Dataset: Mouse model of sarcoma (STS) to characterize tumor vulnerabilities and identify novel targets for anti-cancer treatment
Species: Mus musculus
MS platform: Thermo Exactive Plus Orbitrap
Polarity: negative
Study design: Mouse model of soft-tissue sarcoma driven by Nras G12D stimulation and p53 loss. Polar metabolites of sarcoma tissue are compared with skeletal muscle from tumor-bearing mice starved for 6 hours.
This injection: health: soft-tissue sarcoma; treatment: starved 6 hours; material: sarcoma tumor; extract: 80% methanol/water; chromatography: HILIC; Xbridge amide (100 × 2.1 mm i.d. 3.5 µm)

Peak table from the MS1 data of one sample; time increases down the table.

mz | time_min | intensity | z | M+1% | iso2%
151.032 | 4.28 | 4.1e4 | - | - | -
866.556 | 4.28 | 3.9e4 | 1 | 84 | -
187.134 | 4.28 | 1.2e4 | - | - | -
233.030 | 4.28 | 8.4e3 | - | - | -
165.041 | 4.30 | 7.4e4 | - | - | -
251.079 | 4.30 | 6.2e4 | 1 | 13 | -
96.179 | 4.30 | 2.3e4 | - | - | -
179.038 | 4.30 | 2.2e4 | - | - | -
720.501 | 4.30 | 1.3e4 | 1 | 48 | -
196.994 | 4.30 | 9.5e3 | - | - | -
152.023 | 4.32 | 1.1e5 | 1 | 7 | -
108.020 | 4.32 | 7.2e4 | - | - | -
172.142 | 4.32 | 5.9e4 | - | - | -
223.028 | 4.32 | 2.0e4 | - | - | -
894.590 | 4.32 | 1.3e4 | - | - | -
853.585 | 4.32 | 7.9e3 | - | - | -
151.047 | 4.37 | 1.1e4 | - | - | -
151.007 | 4.37 | 8.6e3 | - | - | -
164.058 | 4.41 | 6.7e4 | 1 | 8 | -
790.535 | 4.41 | 1.1e4 | - | - | -
115.076 | 4.43 | 7.6e4 | - | - | -
151.034 | 4.43 | 3.4e4 | - | - | -
239.060 | 4.43 | 3.3e4 | - | - | -
762.513 | 4.45 | 1.6e5 | 1 | 43 | -
139.985 | 4.45 | 1.6e5 | - | - | -
140.010 | 4.45 | 1.1e5 | - | - | -
96.067 | 4.45 | 6.1e4 | - | - | -
305.099 | 4.45 | 3.8e4 | - | - | -
337.063 | 4.45 | 3.7e4 | - | - | -
739.352 | 4.45 | 3.6e4 | - | - | -
96.179 | 4.45 | 2.6e4 | - | - | -
211.039 | 4.45 | 2.6e4 | - | - | -
109.052 | 4.45 | 1.6e4 | - | - | -
389.310 | 4.45 | 1.4e4 | - | - | -
269.050 | 4.45 | 1.2e4 | - | - | -
214.995 | 4.45 | 1.1e4 | - | - | -
315.081 | 4.45 | 1.1e4 | - | - | -
331.053 | 4.45 | 1.1e4 | - | - | -
803.567 | 4.45 | 1.1e4 | - | - | -
188.056 | 4.45 | 8.9e3 | - | - | -
158.034 | 4.48 | 8.6e4 | 1 | 5 | -
239.040 | 4.48 | 4.6e4 | - | - | -
84.009 | 4.48 | 1.6e4 | - | - | -
141.980 | 4.48 | 1.5e4 | - | - | -
71.025 | 4.48 | 1.2e4 | - | - | -
115.028 | 4.48 | 1.0e4 | - | - | -
193.013 | 4.48 | 1.0e4 | - | - | -
157.042 | 4.50 | 1.7e4 | - | - | -
179.019 | 4.52 | 1.2e4 | - | - | -
890.596 | 4.57 | 8.9e4 | 1 | 61 | -
767.385 | 4.57 | 2.1e4 | 1 | 25 | -
163.113 | 4.57 | 1.9e4 | - | - | -
203.104 | 4.64 | 1.5e4 | - | - | -
245.043 | 4.66 | 2.8e5 | 1 | 7 | 2
158.119 | 4.66 | 1.1e5 | 1 | 7 | -
115.076 | 4.66 | 1.0e5 | 1 | 7 | -
788.527 | 4.66 | 7.5e4 | 1 | 52 | -
764.550 | 4.66 | 2.5e4 | 1 | 47 | -
296.100 | 4.66 | 2.0e4 | - | - | -
165.077 | 4.66 | 1.8e4 | - | - | -
93.400 | 4.66 | 1.7e4 | - | - | -
712.322 | 4.66 | 1.3e4 | - | - | -
163.061 | 4.69 | 3.0e4 | - | - | -
240.099 | 4.69 | 1.3e4 | - | - | -
828.579 | 4.69 | 9.2e3 | 1 | 44 | -
740.353 | 4.69 | 8.6e3 | - | - | -
822.443 | 4.76 | 1.9e4 | 1 | 44 | -
114.936 | 4.81 | 6.5e4 | - | - | -
766.382 | 4.81 | 4.7e4 | - | - | -
795.416 | 4.81 | 1.3e4 | - | - | -
110.036 | 4.83 | 1.8e4 | - | - | -
135.066 | 4.83 | 1.4e4 | - | - | -
98.036 | 4.85 | 1.2e4 | - | - | -
256.134 | 4.85 | 1.2e4 | - | - | -
155.002 | 4.90 | 8.7e4 | - | - | -
711.321 | 4.90 | 5.7e4 | - | - | -
359.146 | 4.90 | 2.3e4 | - | - | -
90.734 | 4.90 | 1.5e4 | - | - | -
93.512 | 4.90 | 1.3e4 | - | - | -
794.412 | 4.92 | 3.1e4 | - | - | -
843.561 | 4.92 | 1.0e4 | 1 | 48 | -
156.103 | 4.92 | 1.0e4 | - | - | -
299.125 | 4.95 | 1.2e4 | - | - | -
340.250 | 4.95 | 8.2e3 | - | - | -
790.565 | 5.00 | 2.5e5 | 1 | 47 | 12
93.401 | 5.00 | 3.4e4 | - | - | -
93.512 | 5.00 | 1.5e4 | - | - | -
196.025 | 5.00 | 1.0e4 | - | - | -
866.595 | 5.02 | 2.7e5 | 1 | 53 | -
746.516 | 5.02 | 1.9e5 | 1 | 48 | -
710.318 | 5.02 | 1.8e5 | - | - | -
226.083 | 5.02 | 1.2e5 | 1 | 11 | -
738.348 | 5.02 | 9.9e4 | - | - | -
738.511 | 5.02 | 4.0e4 | 1 | 47 | -
848.587 | 5.02 | 3.4e4 | 1 | 50 | -
89.027 | 5.02 | 1.4e4 | - | - | -
87.843 | 5.02 | 9.5e3 | - | - | -
96.291 | 5.02 | 8.2e3 | - | - | -
286.105 | 5.04 | 1.8e4 | - | - | -
850.477 | 5.07 | 1.4e4 | - | - | -
121.051 | 5.16 | 3.1e4 | - | - | -
90.845 | 5.16 | 1.5e4 | - | - | -
114.936 | 5.18 | 6.8e4 | - | - | -
181.072 | 5.18 | 2.3e4 | - | - | -
160.062 | 5.21 | 2.7e4 | - | - | -
238.087 | 5.21 | 2.2e4 | 1 | 18 | -
92.025 | 5.25 | 2.1e4 | - | - | -
253.093 | 5.30 | 1.4e5 | 1 | 14 | -
193.072 | 5.30 | 7.6e4 | - | - | -
155.002 | 5.30 | 7.5e4 | - | - | -
136.035 | 5.30 | 3.1e4 | - | - | -
714.511 | 5.30 | 2.6e4 | - | - | -
742.538 | 5.30 | 1.6e4 | 1 | 44 | -
268.071 | 5.32 | 9.5e4 | - | - | -
349.077 | 5.32 | 9.3e4 | 1 | 13 | -
111.009 | 5.32 | 6.8e4 | - | - | -
90.734 | 5.32 | 6.4e4 | - | - | -
772.533 | 5.32 | 5.9e4 | 1 | 55 | -
764.525 | 5.32 | 4.0e4 | 1 | 55 | -
303.050 | 5.32 | 3.9e4 | - | - | -
90.845 | 5.32 | 2.3e4 | - | - | -
90.732 | 5.32 | 1.2e4 | - | - | -
536.157 | 5.34 | 1.8e4 | 1 | 23 | -
365.051 | 5.34 | 1.2e4 | - | - | -
267.068 | 5.37 | 1.5e5 | - | - | -
267.085 | 5.37 | 3.2e4 | 1 | 19 | -
878.594 | 5.37 | 1.2e4 | 1 | 44 | -
816.660 | 5.37 | 8.0e3 | - | - | -
267.062 | 5.41 | 8.3e4 | - | - | -
267.054 | 5.41 | 3.1e4 | - | - | -
165.077 | 5.41 | 1.8e4 | - | - | -
305.047 | 5.41 | 1.4e4 | - | - | -
270.081 | 5.41 | 1.2e4 | - | - | -
136.028 | 5.41 | 9.6e3 | - | - | -
535.154 | 5.43 | 7.8e4 | - | - | -
114.936 | 5.43 | 5.8e4 | - | - | -
289.055 | 5.43 | 1.9e4 | - | - | -
251.103 | 5.43 | 1.3e4 | - | - | -
715.515 | 5.43 | 1.1e4 | - | - | -
557.137 | 5.43 | 8.1e3 | - | - | -
89.027 | 5.46 | 1.4e4 | - | - | -
267.097 | 5.46 | 1.1e4 | - | - | -
170.057 | 5.48 | 8.0e3 | - | - | -
159.103 | 5.50 | 1.4e4 | - | - | -
182.032 | 5.57 | 7.2e4 | 1 | 7 | -
116.035 | 5.57 | 1.8e4 | - | - | -
150.042 | 5.59 | 8.8e4 | - | - | -
137.036 | 5.59 | 8.4e4 | 1 | 8 | -
789.617 | 5.59 | 5.4e4 | 1 | 49 | -
844.606 | 5.59 | 5.3e4 | - | - | -
93.046 | 5.59 | 4.6e4 | - | - | -
850.602 | 5.59 | 3.5e4 | 1 | 48 | -
740.526 | 5.59 | 3.1e4 | 1 | 55 | -
802.564 | 5.59 | 2.6e4 | - | - | -
139.026 | 5.59 | 1.6e4 | - | - | -
221.093 | 5.59 | 1.5e4 | - | - | -
819.559 | 5.59 | 1.3e4 | - | - | -
876.618 | 5.59 | 1.3e4 | 1 | 54 | -
101.061 | 5.69 | 1.7e5 | 1 | 6 | -
144.103 | 5.69 | 1.3e4 | - | - | -
89.027 | 5.69 | 1.2e4 | - | - | -
130.051 | 5.69 | 1.2e4 | - | - | -
722.516 | 5.71 | 1.3e5 | 1 | 43 | -
266.090 | 5.71 | 5.9e4 | - | - | -
256.094 | 5.74 | 1.4e4 | - | - | -
211.001 | 5.76 | 5.3e4 | - | - | -
328.046 | 5.76 | 1.8e4 | - | - | -
223.093 | 5.76 | 9.5e3 | - | - | -
147.066 | 5.83 | 1.9e4 | - | - | -
223.094 | 5.86 | 1.4e4 | - | - | -
93.624 | 5.88 | 1.5e4 | - | - | -
185.043 | 5.88 | 8.8e3 | - | - | -
209.067 | 5.90 | 1.4e5 | 1 | 9 | -
748.534 | 5.90 | 1.0e5 | 1 | 46 | -
309.113 | 5.90 | 1.2e4 | - | - | -
164.065 | 5.93 | 1.2e5 | - | - | -
265.075 | 5.93 | 5.9e4 | - | - | -
113.024 | 5.93 | 4.7e4 | - | - | -
327.130 | 5.93 | 3.5e4 | 1 | 13 | -
824.585 | 5.93 | 2.7e4 | 1 | 54 | -
774.546 | 5.93 | 1.7e4 | - | - | -
778.565 | 5.93 | 1.4e4 | 1 | 44 | -
163.068 | 5.95 | 1.1e4 | - | - | -
156.103 | 5.98 | 2.0e4 | - | - | -
337.078 | 5.98 | 8.3e3 | - | - | -
223.028 | 6.00 | 6.2e4 | - | - | -
245.064 | 6.00 | 3.6e4 | - | - | -
165.065 | 6.00 | 2.2e4 | - | - | -
223.073 | 6.00 | 2.2e4 | - | - | -
143.035 | 6.00 | 9.8e3 | - | - | -
125.024 | 6.00 | 9.3e3 | - | - | -
163.054 | 6.05 | 1.3e4 | - | - | -
199.038 | 6.07 | 1.5e5 | 1 | 7 | 36
129.019 | 6.07 | 1.2e5 | - | - | -
163.069 | 6.10 | 1.1e4 | - | - | -
826.600 | 6.12 | 6.5e4 | 1 | 49 | -
800.585 | 6.12 | 2.4e4 | 1 | 53 | -
251.104 | 6.12 | 1.4e4 | - | - | -
259.023 | 6.12 | 8.8e3 | - | - | -
125.900 | 6.12 | 8.1e3 | - | - | -
852.618 | 6.15 | 6.4e4 | - | - | -
804.579 | 6.15 | 4.6e4 | 1 | 51 | -
854.593 | 6.15 | 1.9e4 | 1 | 73 | -
698.516 | 6.15 | 1.6e4 | 1 | 52 | -
173.082 | 6.15 | 1.1e4 | - | - | -
164.071 | 6.22 | 1.4e5 | - | - | -
195.045 | 6.22 | 1.2e4 | - | - | -
853.621 | 6.25 | 3.3e4 | - | - | -
185.022 | 6.25 | 8.1e3 | - | - | -
236.079 | 6.25 | 7.8e3 | - | - | -
110.036 | 6.32 | 4.7e4 | - | - | -
242.065 | 6.32 | 7.8e3 | - | - | -
91.030 | 6.35 | 8.8e3 | - | - | -
155.002 | 6.37 | 7.7e4 | - | - | -
302.100 | 6.37 | 2.8e4 | 1 | 14 | -
176.984 | 6.37 | 2.2e4 | - | - | -
83.025 | 6.37 | 1.7e4 | - | - | -
278.055 | 6.37 | 9.8e3 | - | - | -
217.083 | 6.40 | 2.9e4 | - | - | -
243.075 | 6.40 | 1.4e4 | - | - | -
792.548 | 6.40 | 1.3e4 | - | - | -
152.047 | 6.40 | 1.0e4 | - | - | -
146.046 | 6.42 | 1.9e5 | 1 | 5 | 2
95.025 | 6.42 | 4.5e4 | - | - | -
116.035 | 6.42 | 1.6e4 | - | - | -
109.041 | 6.44 | 7.4e4 | - | - | -
74.025 | 6.44 | 1.9e4 | - | - | -
127.040 | 6.44 | 1.0e4 | - | - | -
182.049 | 6.46 | 4.3e4 | - | - | -
118.023 | 6.46 | 4.1e4 | - | - | -
407.158 | 6.46 | 1.3e4 | - | - | -
114.936 | 6.51 | 7.4e4 | - | - | -
115.051 | 6.51 | 4.8e4 | - | - | -
285.086 | 6.51 | 4.3e4 | - | - | -
203.091 | 6.51 | 2.1e4 | - | - | -
101.036 | 6.51 | 8.1e3 | - | - | -
116.051 | 6.53 | 8.4e4 | - | - | -
164.064 | 6.53 | 8.2e4 | - | - | -
225.065 | 6.53 | 2.2e4 | - | - | -
144.049 | 6.53 | 2.1e4 | - | - | -
164.058 | 6.53 | 1.6e4 | - | - | -
175.017 | 6.53 | 8.1e3 | - | - | -
157.123 | 6.55 | 1.4e5 | - | - | -
234.081 | 6.55 | 3.3e4 | 1 | 22 | -
127.001 | 6.55 | 3.0e4 | - | - | -
204.080 | 6.55 | 2.5e4 | - | - | -
164.141 | 6.55 | 1.5e4 | - | - | -
87.056 | 6.55 | 1.0e4 | - | - | -
112.052 | 6.58 | 2.6e5 | - | - | -
105.019 | 6.58 | 8.0e4 | - | - | -
164.094 | 6.58 | 2.0e4 | - | - | -
102.020 | 6.58 | 1.4e4 | - | - | -
164.087 | 6.58 | 1.1e4 | - | - | -
241.030 | 6.58 | 1.1e4 | - | - | -
243.075 | 6.58 | 1.0e4 | - | - | -
90.958 | 6.58 | 7.9e3 | - | - | -
155.002 | 6.60 | 8.1e4 | - | - | -
88.040 | 6.60 | 4.9e4 | - | - | -
164.083 | 6.60 | 2.2e4 | - | - | -
164.002 | 6.60 | 1.6e4 | - | - | -
99.056 | 6.60 | 1.2e4 | - | - | -
103.055 | 6.60 | 9.3e3 | - | - | -
186.056 | 6.60 | 8.1e3 | - | - | -
125.036 | 6.62 | 3.6e4 | - | - | -
205.089 | 6.62 | 2.2e4 | - | - | -
117.015 | 6.62 | 1.5e4 | - | - | -
125.900 | 6.62 | 9.4e3 | - | - | -
269.055 | 6.64 | 3.4e5 | 1 | 10 | 31
246.075 | 6.64 | 1.9e5 | - | - | -
135.031 | 6.64 | 1.1e5 | - | - | -
165.069 | 6.64 | 6.9e4 | - | - | -
296.074 | 6.64 | 6.7e4 | - | - | -
185.112 | 6.64 | 4.4e4 | - | - | -
204.064 | 6.64 | 4.1e4 | - | - | -
142.066 | 6.64 | 2.7e4 | - | - | -
398.157 | 6.64 | 2.5e4 | - | - | -
171.103 | 6.64 | 2.1e4 | - | - | -
390.144 | 6.64 | 1.4e4 | - | - | -
151.040 | 6.64 | 1.4e4 | - | - | -
311.169 | 6.64 | 1.3e4 | - | - | -
232.059 | 6.64 | 1.3e4 | - | - | -
180.016 | 6.64 | 1.1e4 | - | - | -
260.060 | 6.64 | 1.1e4 | - | - | -
207.077 | 6.64 | 1.1e4 | - | - | -
814.562 | 6.64 | 8.8e3 | - | - | -
130.066 | 6.64 | 7.9e3 | - | - | -
792.581 | 6.66 | 3.5e5 | 1 | 48 | 12
892.612 | 6.66 | 2.4e5 | 1 | 52 | 21
790.542 | 6.66 | 2.4e5 | 1 | 44 | -
153.031 | 6.66 | 2.2e5 | 1 | 6 | -
868.612 | 6.66 | 1.8e5 | 1 | 54 | 16
157.123 | 6.66 | 1.7e5 | 1 | 14 | -
227.202 | 6.66 | 1.1e5 | 1 | 16 | -
114.936 | 6.66 | 7.4e4 | - | - | -
830.594 | 6.66 | 5.7e4 | 1 | 51 | -
802.600 | 6.66 | 5.3e4 | 1 | 50 | -
119.050 | 6.66 | 5.1e4 | - | - | -
144.045 | 6.66 | 5.1e4 | - | - | -
761.586 | 6.66 | 4.6e4 | 1 | 44 | -
362.121 | 6.66 | 3.9e4 | - | - | -
766.544 | 6.66 | 3.8e4 | 1 | 57 | -
241.217 | 6.66 | 2.9e4 | - | - | -
351.133 | 6.66 | 2.9e4 | - | - | -
191.108 | 6.66 | 2.9e4 | - | - | -
306.084 | 6.66 | 2.7e4 | 1 | 16 | -
828.614 | 6.66 | 2.6e4 | - | - | -
724.531 | 6.66 | 2.6e4 | 1 | 45 | -
322.061 | 6.66 | 2.4e4 | - | - | -
293.176 | 6.66 | 2.3e4 | - | - | -
222.030 | 6.66 | 2.3e4 | - | - | -
301.052 | 6.66 | 2.2e4 | - | - | -
262.049 | 6.66 | 2.0e4 | - | - | -
244.059 | 6.66 | 2.0e4 | - | - | -
183.041 | 6.66 | 1.8e4 | - | - | -
159.093 | 6.66 | 1.6e4 | - | - | -
146.061 | 6.66 | 1.6e4 | - | - | -
750.546 | 6.66 | 1.5e4 | - | - | -
716.526 | 6.66 | 1.4e4 | - | - | -
320.062 | 6.66 | 1.4e4 | - | - | -
149.061 | 6.66 | 1.4e4 | - | - | -
170.057 | 6.66 | 1.2e4 | - | - | -
206.155 | 6.66 | 1.1e4 | - | - | -
776.585 | 6.66 | 1.1e4 | - | - | -
245.079 | 6.66 | 1.0e4 | - | - | -
110.025 | 6.66 | 1.0e4 | - | - | -
356.159 | 6.66 | 1.0e4 | - | - | -
897.636 | 6.66 | 9.8e3 | - | - | -
351.105 | 6.66 | 9.8e3 | - | - | -
301.021 | 6.66 | 8.8e3 | - | - | -
130.081 | 6.68 | 1.6e5 | - | - | -
131.084 | 6.68 | 8.7e4 | - | - | -
130.070 | 6.68 | 4.3e4 | - | - | -
130.100 | 6.68 | 2.7e4 | - | - | -
164.048 | 6.68 | 2.1e4 | - | - | -
118.066 | 6.68 | 1.9e4 | - | - | -
325.066 | 6.68 | 1.7e4 | - | - | -
887.654 | 6.68 | 1.4e4 | - | - | -
309.171 | 6.68 | 1.4e4 | - | - | -
304.080 | 6.68 | 1.4e4 | - | - | -
183.103 | 6.68 | 1.4e4 | - | - | -
213.186 | 6.68 | 1.3e4 | - | - | -
318.152 | 6.68 | 1.2e4 | - | - | -
302.052 | 6.68 | 1.1e4 | - | - | -
185.118 | 6.68 | 1.1e4 | - | - | -
144.103 | 6.68 | 9.9e3 | - | - | -
297.244 | 6.68 | 8.3e3 | - | - | -
287.052 | 6.70 | 7.6e4 | - | - | -
231.135 | 6.70 | 6.9e4 | 1 | 15 | -
256.236 | 6.70 | 4.9e4 | - | - | -
304.228 | 6.70 | 3.0e4 | - | - | -
327.182 | 6.70 | 2.5e4 | - | - | -
235.109 | 6.70 | 2.3e4 | - | - | -
190.051 | 6.70 | 2.2e4 | - | - | -
845.615 | 6.70 | 2.1e4 | - | - | -
247.078 | 6.70 | 2.1e4 | - | - | -
794.555 | 6.70 | 2.0e4 | 1 | 57 | -
243.075 | 6.70 | 1.6e4 | - | - | -
821.574 | 6.70 | 1.4e4 | - | - | -
296.082 | 6.70 | 1.3e4 | - | - | -
269.249 | 6.70 | 1.3e4 | - | - | -
171.020 | 6.70 | 1.1e4 | - | - | -
939.682 | 6.70 | 1.1e4 | - | - | -
203.067 | 6.70 | 1.0e4 | - | - | -
282.042 | 6.70 | 9.9e3 | - | - | -
215.104 | 6.70 | 9.0e3 | - | - | -
200.174 | 6.70 | 8.9e3 | - | - | -
358.297 | 6.70 | 8.8e3 | - | - | -
224.165 | 6.72 | 2.8e4 | - | - | -
265.044 | 6.72 | 1.6e4 | - | - | -
272.150 | 6.72 | 1.5e4 | - | - | -
283.069 | 6.72 | 1.4e4 | - | - | -
829.618 | 6.72 | 1.3e4 | - | - | -
386.328 | 6.72 | 1.1e4 | - | - | -
199.022 | 6.72 | 9.5e3 | - | - | -
317.148 | 6.74 | 6.9e4 | - | - | -
889.670 | 6.74 | 3.9e4 | 1 | 62 | -
284.268 | 6.74 | 3.3e4 | - | - | -
544.317 | 6.74 | 2.1e4 | - | - | -
218.068 | 6.74 | 1.8e4 | - | - | -
876.604 | 6.74 | 9.4e3 | - | - | -
283.164 | 6.76 | 1.3e5 | 1 | 12 | -
201.124 | 6.76 | 9.3e4 | 1 | 13 | -
219.175 | 6.76 | 8.6e4 | - | - | -
139.001 | 6.76 | 5.6e4 | - | - | -
416.022 | 6.76 | 4.0e4 | - | - | -
270.096 | 6.76 | 3.1e4 | - | - | -
226.075 | 6.76 | 2.8e4 | - | - | -
151.026 | 6.76 | 2.4e4 | - | - | -
378.242 | 6.76 | 2.3e4 | - | - | -
863.654 | 6.76 | 2.0e4 | 1 | 55 | -
343.173 | 6.76 | 2.0e4 | - | - | -
248.057 | 6.76 | 2.0e4 | - | - | -
157.087 | 6.76 | 1.8e4 | - | - | -
278.115 | 6.76 | 1.3e4 | - | - | -
197.093 | 6.76 | 1.3e4 | - | - | -
333.122 | 6.76 | 1.3e4 | - | - | -
963.685 | 6.76 | 1.1e4 | 1 | 89 | -
888.657 | 6.76 | 9.9e3 | - | - | -
170.080 | 6.79 | 6.8e4 | - | - | -
138.023 | 6.79 | 6.2e4 | - | - | -
